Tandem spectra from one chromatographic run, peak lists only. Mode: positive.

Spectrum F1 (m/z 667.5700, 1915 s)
S [>30%] | 650.417,368.302,367.309
M [5-30%] | 646.768,632.820,632.300,607.372,599.721,598.716,576.682,508.871,393.322,370.278,369.238
W [<5%] | 604.364,394.222

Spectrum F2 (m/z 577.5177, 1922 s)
S [>30%] | 265.165
M [5-30%] | 559.101,542.416,508.853,503.669,492.769,474.511,414.990,355.032,321.218,281.139,247.278,245.261,239.260,238.736,221.272,165.184
W [<5%] | 320.228

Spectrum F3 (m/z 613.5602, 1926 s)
S [>30%] | 596.250,578.464,357.946,357.077,356.155,313.283
M [5-30%] | 452.370,355.181,341.183,340.232,339.150,314.288,283.048,282.205,269.000
W [<5%] | 438.416,295.945,281.231

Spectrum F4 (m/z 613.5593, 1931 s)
S [>30%] | 596.527,358.104,356.966,356.043,314.360,313.331
M [5-30%] | 595.861,578.708,545.828,453.183,452.306,354.931,341.314,340.319,339.317,300.095,283.110,267.909

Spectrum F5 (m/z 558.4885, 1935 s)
S [>30%] | 439.378,397.372,285.202
M [5-30%] | 540.669,540.056,523.410,499.183,497.907,490.953,467.383,453.532,369.399
W [<5%] | 541.346,516.677,489.822,353.868,257.269

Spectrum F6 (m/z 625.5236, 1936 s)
S [>30%] | 464.325,463.340
M [5-30%] | 328.325,327.273
W [<5%] | 608.549,607.867,556.493

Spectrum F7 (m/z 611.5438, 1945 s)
S [>30%] | 355.985,355.012
M [5-30%] | 593.710,576.559,372.006,281.078,267.084,222.264
W [<5%] | 416.039,313.382,220.995

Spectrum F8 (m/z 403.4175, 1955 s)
S [>30%] | 385.202,356.888,334.945
M [5-30%] | 386.007,383.175,328.863,318.985,311.317,292.859,287.228,276.722,207.232
W [<5%] | 345.182,321.000,201.182

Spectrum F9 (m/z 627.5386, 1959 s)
S [>30%] | 466.407,465.278
M [5-30%] | 610.377,328.255,327.132

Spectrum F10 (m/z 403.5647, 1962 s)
S [>30%] | 385.117,334.823
M [5-30%] | 386.366,385.844,368.341,357.868,357.121,345.148,342.943,340.055,335.878,329.033,267.321,250.765
W [<5%] | 361.091,315.818,297.364,252.727

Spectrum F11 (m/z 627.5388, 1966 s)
S [>30%] | 466.303,465.311
M [5-30%] | 610.505,328.279,327.201
W [<5%] | 592.534

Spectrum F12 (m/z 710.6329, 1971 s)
S [>30%] | 693.481,577.516,549.441,439.392,437.256,411.335
M [5-30%] | 675.334,465.438
W [<5%] | 591.643,546.933,482.414,409.181

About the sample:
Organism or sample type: Mus musculus
MS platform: LTQ-FT Thermo Scientific
This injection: genotype: wild type; treatment: fed normal chow diet; method: phospholipid positive mode LC-MS, FT-ICR; material: hepatocyte lipid droplets
Dataset: MetaboLights MTBLS26 - GNPS Lipidomic analysis of lipid droplets from murine hepatocytes reveals distinct signatures for nutritional stress.
